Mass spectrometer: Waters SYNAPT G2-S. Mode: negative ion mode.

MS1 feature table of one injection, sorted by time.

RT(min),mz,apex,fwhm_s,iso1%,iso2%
5.66,710.302,9.3e2,5,-,-
5.66,629.331,9.2e2,18,-,-
5.68,853.437,4.0e3,8,52,-
5.68,469.074,3.2e3,6,-,-
5.68,271.061,2.3e3,6,-,-
5.68,489.235,1.9e3,10,-,-
5.68,875.420,1.9e3,7,-,-
5.68,598.356,1.5e3,7,45,-
5.68,409.059,1.5e3,10,-,-
5.68,383.079,1.4e3,6,-,-
5.68,723.328,1.2e3,8,60,-
5.68,349.165,1.1e3,7,-,-
5.68,507.192,1.1e3,8,-,-
5.68,570.277,1.0e3,7,-,-
5.68,303.181,9.2e2,6,-,-
5.68,678.297,9.0e2,8,58,-
5.68,498.292,8.5e2,15,-,-
5.71,304.080,5.2e3,7,20,-
5.71,569.329,2.1e3,6,-,-
5.71,88.041,2.0e3,4,-,-
5.71,573.288,1.9e3,14,33,-
5.71,495.173,1.5e3,4,-,-
5.71,566.329,1.5e3,5,-,-
5.71,508.220,1.4e3,7,-,-
5.71,892.378,1.0e3,8,-,-
5.71,391.197,9.6e2,8,-,-
5.71,523.249,9.2e2,10,-,-
5.71,731.358,8.6e2,17,-,-
5.72,587.303,1.9e3,7,-,-
5.72,542.291,1.7e3,13,-,-
5.72,415.218,1.7e3,7,-,-
5.72,727.368,1.6e3,12,-,-
5.72,600.299,1.5e3,7,-,-
5.72,525.232,1.3e3,6,-,-
5.72,632.324,1.2e3,9,-,-
5.72,596.249,1.1e3,7,-,-
5.72,395.206,1.1e3,6,-,-
5.72,654.343,1.0e3,12,57,-
5.72,654.380,9.8e2,6,-,-
5.72,380.179,9.5e2,15,-,-
